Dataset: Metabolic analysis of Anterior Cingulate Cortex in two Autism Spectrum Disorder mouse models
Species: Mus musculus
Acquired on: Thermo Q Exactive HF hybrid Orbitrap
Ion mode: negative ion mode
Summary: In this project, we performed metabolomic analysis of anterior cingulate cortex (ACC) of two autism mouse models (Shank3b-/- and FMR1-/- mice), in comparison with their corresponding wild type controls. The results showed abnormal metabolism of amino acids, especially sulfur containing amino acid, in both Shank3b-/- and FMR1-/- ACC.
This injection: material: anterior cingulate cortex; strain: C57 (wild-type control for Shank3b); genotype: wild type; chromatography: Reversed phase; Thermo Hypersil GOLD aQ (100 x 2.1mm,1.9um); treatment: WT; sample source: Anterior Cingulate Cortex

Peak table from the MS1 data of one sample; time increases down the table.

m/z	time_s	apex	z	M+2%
745.372	866	1.7e5	-	-
508.136	866	1.7e5	-	-
485.226	866	1.2e5	-	-
359.242	867	1.1e6	1	-
589.434	867	1.0e6	1	-
353.143	867	9.1e5	-	-
315.235	867	8.4e5	-	-
463.226	867	8.0e5	-	-
701.355	867	7.3e5	1	-
429.180	867	6.4e5	-	-
524.488	867	6.0e5	-	-
506.349	867	5.5e5	-	-
653.397	867	4.8e5	-	-
380.260	867	4.7e5	-	-
608.322	867	4.7e5	-	-
466.127	867	4.2e5	-	-
101.934	867	4.2e5	-	-
421.204	867	4.0e5	-	-
739.379	867	3.9e5	-	-
491.123	867	3.9e5	-	-
505.138	867	3.5e5	-	-
531.232	867	3.3e5	1	-
167.019	867	2.8e5	-	-
356.282	867	2.7e5	-	-
679.408	867	2.7e5	-	-
309.244	867	2.4e5	-	-
453.199	867	2.1e5	-	-
185.155	867	1.4e5	-	-
102.932	867	1.2e5	-	-
1025.567	868	1.0e6	1	-
168.963	868	5.9e5	-	-
524.060	868	5.7e5	-	-
378.219	868	5.6e5	-	-
135.895	868	4.8e5	-	-
578.349	868	4.1e5	-	-
582.282	868	3.8e5	-	-
353.307	868	3.7e5	-	-
445.240	868	3.6e5	-	-
323.198	868	2.9e5	-	-
455.122	868	2.9e5	-	-
1091.612	868	2.7e5	-	-
368.201	868	2.5e5	-	-
182.979	868	2.1e5	-	-
251.819	868	2.0e5	-	-
523.148	868	1.8e5	-	-
498.221	868	1.5e5	-	-
381.079	869	6.0e5	-	-
285.244	869	5.8e5	-	-
600.205	869	5.7e5	-	-
125.070	869	5.7e5	-	-
108.997	869	5.3e5	-	-
380.218	869	5.1e5	-	-
295.228	869	4.9e5	-	-
820.552	869	4.8e5	-	-
115.898	869	4.5e5	-	-
412.254	869	4.1e5	-	-
621.306	869	3.6e5	-	-
357.170	869	3.2e5	-	-
200.990	869	3.0e5	-	-
836.540	869	2.5e5	-	-
493.227	869	2.3e5	-	-
846.623	869	2.1e5	-	-
269.249	869	1.9e5	-	-
773.534	870	1.2e6	-	-
818.594	870	7.1e5	-	-
405.212	870	5.8e5	-	-
349.224	870	3.9e5	-	-
844.609	870	3.6e5	-	-
747.469	870	1.1e6	-	-
615.464	870	7.1e5	-	-
249.187	870	6.6e5	-	-
471.210	870	5.6e5	-	-
1067.613	870	5.4e5	-	-
692.444	871	8.1e5	-	-
772.415	871	7.3e5	-	-
771.415	871	6.5e5	-	-
325.448	872	1.1e6	-	-
953.623	872	1.0e6	-	-
297.223	872	9.3e5	-	-
460.255	872	7.9e5	-	-
461.251	872	7.9e5	-	-
510.293	872	7.7e5	-	-
528.311	872	7.4e5	-	-
162.359	872	4.8e5	-	-
721.474	872	1.0e6	-	-
741.427	872	9.0e5	-	-
557.290	872	3.9e5	-	-
723.518	873	1.2e6	-	-
835.535	873	8.2e5	-	-
686.406	873	7.6e5	-	-
473.207	874	9.4e5	-	-
479.212	874	7.3e5	-	-
205.087	874	4.5e5	-	-
204.091	874	4.1e5	-	-
723.418	875	1.1e6	-	-
523.219	875	8.2e5	-	-
1084.800	875	7.7e5	-	-
478.214	875	7.2e5	-	-
101.132	875	5.0e5	-	-
722.479	875	4.8e5	-	-
481.193	876	1.2e6	-	-
697.474	876	1.1e6	-	-
156.359	876	1.1e6	-	-
423.275	876	1.0e6	-	-
357.170	876	9.7e5	-	-
156.362	876	6.8e5	-	-
172.942	876	5.3e5	-	-
1110.813	876	1.0e6	-	-
479.142	876	8.5e5	-	-
239.060	876	7.5e5	-	-
592.328	876	7.2e5	-	-
522.222	876	6.6e5	-	-
149.118	876	4.1e5	-	-
591.464	877	1.1e6	-	-
684.461	877	8.8e5	-	-
583.474	878	1.2e6	-	-
723.470	878	8.0e5	-	-
449.219	878	5.0e5	-	-
918.986	878	1.1e6	-	-
384.262	878	9.7e5	-	-
455.195	878	6.5e5	-	-
456.195	878	6.1e5	-	-
341.251	878	5.9e5	-	-
699.418	878	5.4e5	-	-
722.422	878	3.0e5	-	-
451.255	879	5.3e5	-	-
639.225	879	4.2e5	-	-
491.122	879	3.4e5	-	-
666.398	879	2.9e5	-	-
465.125	880	1.2e6	1	32
557.338	880	1.0e6	-	-
568.327	880	9.7e5	1	-
594.343	880	7.4e5	1	-
101.934	880	6.1e5	-	-
404.216	880	5.2e5	-	-
459.192	880	4.2e5	-	-
464.129	880	3.8e5	-	-
434.207	880	3.6e5	-	-
204.031	880	3.5e5	-	-
531.231	880	3.3e5	-	-
217.854	880	2.6e5	-	-
423.349	880	2.5e5	-	-
115.040	880	2.4e5	-	-
505.138	880	2.3e5	-	-
820.601	880	1.9e5	-	-
132.943	880	1.8e5	-	-
459.138	880	1.8e5	-	-
436.242	880	1.5e5	-	-
236.978	880	1.2e5	-	-
639.399	881	1.2e6	1	23
526.295	881	1.2e6	1	-
108.997	881	1.1e6	-	-
498.154	881	1.1e6	-	-
502.295	881	1.1e6	1	-
378.219	881	1.0e6	-	-
497.155	881	9.6e5	-	-
399.170	881	9.0e5	-	-
405.212	881	9.0e5	-	-
608.358	881	8.9e5	1	-
364.204	881	7.4e5	-	-
168.964	881	6.8e5	-	-
392.236	881	5.6e5	-	-
601.364	881	5.3e5	-	-
425.220	881	5.3e5	-	-
338.270	881	5.3e5	-	-
403.196	881	4.9e5	-	-
353.216	881	4.4e5	-	-
627.384	881	4.0e5	-	-
439.183	881	3.8e5	-	-
167.019	881	3.7e5	-	-
455.211	881	3.7e5	-	-
791.567	881	3.2e5	1	-
358.243	881	3.0e5	-	-
842.586	881	2.9e5	-	-
485.226	881	2.7e5	-	-
864.578	881	2.5e5	-	-
745.372	881	2.1e5	-	-
129.056	881	2.0e5	-	-
624.353	881	1.9e5	-	-
550.316	881	1.7e5	-	-
891.596	881	1.4e5	-	-
418.232	882	8.0e5	-	-
349.224	882	6.5e5	-	-
499.152	882	5.7e5	-	-
200.990	882	4.8e5	-	-
559.306	882	4.3e5	-	-
182.979	882	4.1e5	-	-
437.238	882	3.9e5	-	-
439.236	882	3.3e5	-	-
757.335	882	3.2e5	-	-
398.229	882	3.1e5	-	-
134.993	882	2.4e5	-	-
456.210	882	2.4e5	-	-
215.005	882	2.3e5	-	-
128.950	882	2.2e5	-	-
201.860	882	1.8e5	-	-
487.223	882	1.7e5	-	-
441.217	882	1.5e5	-	-
436.205	882	1.5e5	-	-
355.322	883	8.3e5	-	-
